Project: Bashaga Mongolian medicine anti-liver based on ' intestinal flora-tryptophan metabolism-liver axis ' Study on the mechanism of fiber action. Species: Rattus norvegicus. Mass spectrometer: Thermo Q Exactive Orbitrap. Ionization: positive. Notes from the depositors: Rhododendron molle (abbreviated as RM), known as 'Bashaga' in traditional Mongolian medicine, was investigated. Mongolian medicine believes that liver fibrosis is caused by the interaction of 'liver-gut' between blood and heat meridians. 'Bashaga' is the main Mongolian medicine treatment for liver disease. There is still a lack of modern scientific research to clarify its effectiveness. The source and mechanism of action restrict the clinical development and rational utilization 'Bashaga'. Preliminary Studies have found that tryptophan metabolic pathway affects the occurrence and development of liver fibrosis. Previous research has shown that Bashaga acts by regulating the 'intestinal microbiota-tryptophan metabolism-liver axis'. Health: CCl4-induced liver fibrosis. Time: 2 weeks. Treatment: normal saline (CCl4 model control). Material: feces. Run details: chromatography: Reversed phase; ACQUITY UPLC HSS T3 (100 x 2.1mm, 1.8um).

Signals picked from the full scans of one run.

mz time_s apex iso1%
644.4583 632 4.6e5 -
172.9566 632 4.1e5 -
399.3624 632 4.0e5 -
465.1657 632 4.0e5 -
689.4591 632 3.8e5 -
513.3383 632 3.6e5 -
142.9914 632 3.5e5 -
657.4332 632 3.4e5 -
295.2270 632 3.2e5 -
677.4975 632 3.2e5 -
162.9072 632 3.0e5 -
415.3211 632 3.0e5 -
498.3283 632 3.0e5 -
423.3258 632 2.9e5 -
385.2928 632 2.2e5 -
440.2863 632 2.2e5 -
213.9831 632 2.1e5 -
131.9744 632 1.9e5 -
639.4229 632 1.7e5 -
479.8361 634 1.8e6 -
936.6842 634 1.1e6 -
475.3788 634 6.6e5 -
808.5777 634 6.1e5 -
167.9864 634 3.0e5 -
482.3143 634 3.0e5 -
297.2424 634 2.6e5 -
369.2614 636 1.4e6 -
897.6116 636 1.2e6 -
364.3056 636 9.9e5 -
504.3066 636 7.7e5 60
429.3730 636 5.7e5 -
507.3671 636 4.9e5 -
433.3312 636 4.1e5 -
556.4065 636 2.2e5 -
461.3630 638 1.9e6 -
435.8102 638 1.8e6 44
200.2279 638 1.7e6 24
443.3521 638 1.5e6 -
446.1618 638 1.5e6 -
226.0123 638 1.0e6 -
720.5263 638 8.9e5 26
438.2877 638 8.5e5 -
764.5513 638 6.5e5 -
460.3007 638 6.5e5 -
399.3257 638 6.2e5 -
445.3686 638 5.2e5 -
364.2331 638 3.5e5 -
165.1138 638 3.1e5 -
612.3230 638 2.8e5 -
779.3676 638 2.6e5 -
671.4492 638 2.3e5 -
483.3455 638 2.2e5 -
853.5842 640 1.7e6 -
122.0968 640 1.2e6 -
363.2895 640 1.1e6 25
191.1796 640 7.3e5 -
398.2417 640 7.2e5 -
247.1669 640 4.4e5 -
130.9667 640 4.0e5 -
425.3418 640 3.3e5 -
513.4198 640 3.2e5 -
389.2486 640 2.9e5 -
643.4902 640 2.6e5 -
316.1834 640 1.3e5 -
135.1170 642 1.1e6 -
163.1483 642 1.1e6 -
149.1327 642 8.9e5 -
575.4671 642 7.7e5 -
110.5190 642 6.8e5 -
483.3083 642 6.2e5 -
224.0118 642 6.1e5 -
435.4449 642 5.3e5 -
649.4492 642 5.0e5 -
489.2310 642 3.9e5 -
721.3253 642 3.7e5 -
429.2826 642 3.3e5 -
632.4742 642 3.2e5 -
737.5030 642 2.9e5 -
461.2359 642 2.9e5 -
857.5589 642 2.9e5 -
431.1891 642 2.8e5 -
675.3203 642 1.7e5 -
461.3253 642 1.7e5 -
739.3793 642 1.5e5 -
145.9856 642 1.5e5 -
123.0795 644 1.1e6 -
130.1541 644 8.9e5 -
110.5208 644 6.4e5 -
576.4708 644 4.8e5 -
200.2684 644 2.7e5 -
413.3415 646 2.0e6 -
421.3098 646 1.1e6 -
439.3206 646 7.7e5 -
426.1542 646 5.5e5 -
424.1576 646 5.2e5 -
165.0913 648 5.7e5 -
307.2636 648 5.0e5 -
374.7270 648 3.3e5 -
397.3834 651 6.2e5 -
296.2952 651 5.1e5 -
401.3417 651 4.5e5 -
457.3654 651 4.1e5 -
301.1258 651 3.3e5 -
533.3275 651 3.1e5 87
243.9418 651 2.5e5 -
302.1859 651 1.9e5 -
257.1150 651 1.9e5 -
282.9106 653 2.3e5 -
528.3182 653 1.5e5 -
245.2262 655 1.5e6 -
370.3319 655 9.9e5 -
130.1540 655 8.4e5 -
330.3003 655 8.0e5 -
382.3319 655 6.6e5 37
200.2218 655 4.7e5 -
600.3885 655 4.4e5 -
341.2679 655 4.4e5 -
360.2277 655 2.4e5 -
565.2739 655 2.2e5 -
481.3657 657 2.0e6 -
545.4028 657 2.0e6 -
203.1797 657 1.9e6 -
229.1952 657 1.3e6 -
175.1484 657 1.2e6 -
191.1796 657 1.1e6 -
257.2265 657 9.5e5 -
215.1795 657 9.3e5 -
233.1900 657 9.2e5 -
231.2110 657 8.2e5 -
163.1483 657 7.9e5 -
309.2425 657 7.8e5 -
219.1744 657 7.7e5 -
201.1640 657 7.6e5 -
545.3816 657 5.7e5 -
147.1171 657 5.4e5 -
597.4094 657 5.3e5 -
149.1327 657 5.2e5 -
161.1327 657 5.1e5 -
121.1016 657 4.2e5 -
135.1170 657 3.5e5 -
123.1172 657 3.2e5 -
445.2772 657 3.1e5 -
642.4412 657 2.9e5 -
216.2324 657 2.4e5 -
521.3831 657 2.1e5 -
613.4436 659 1.5e6 -
423.3622 659 7.8e5 -
575.3947 659 7.4e5 -
475.3405 659 6.9e5 -
109.1017 659 6.6e5 -
661.4651 659 5.9e5 -
476.4104 659 5.5e5 -
442.3765 659 4.0e5 -
504.4414 659 3.8e5 -
387.1993 659 3.2e5 -
199.9757 659 3.0e5 -
133.0332 659 3.0e5 -
411.3259 659 2.6e5 -
413.3238 661 1.8e6 -
369.2974 661 1.3e6 -
553.3828 661 1.1e6 68
429.3364 661 8.8e5 -
201.2354 661 7.6e5 -
661.4068 661 6.5e5 37
716.4420 661 2.8e5 -
457.3315 661 2.6e5 -
572.3640 661 2.1e5 -
445.3315 663 1.5e6 -
430.3311 663 7.7e5 -
230.1401 663 4.4e5 -
200.2181 663 3.4e5 -
173.2096 663 2.2e5 -
371.1015 665 1.4e6 -
956.6517 665 9.4e5 -
961.6061 665 5.7e5 -
485.3247 665 4.3e5 -
172.1697 665 3.5e5 -
228.1962 665 2.9e5 -
174.1280 665 2.5e5 -
179.0640 665 1.9e5 -
821.6029 665 1.9e5 -
613.4442 668 1.7e6 51
643.4546 668 1.5e6 -
123.0794 668 1.1e6 -
912.6249 668 1.0e6 -
917.5807 668 9.0e5 -
641.4382 668 7.5e5 -
673.4657 668 6.4e5 52
571.3982 668 5.7e5 -
611.4286 668 4.1e5 -
442.3017 668 4.0e5 -
631.4549 668 3.9e5 -
635.4863 668 3.7e5 -
465.1653 668 3.7e5 -
640.5149 668 3.5e5 -
587.3853 668 3.2e5 -
357.1473 668 3.0e5 -
382.2436 668 2.7e5 -
587.4284 668 2.7e5 -
639.4226 668 2.7e5 -
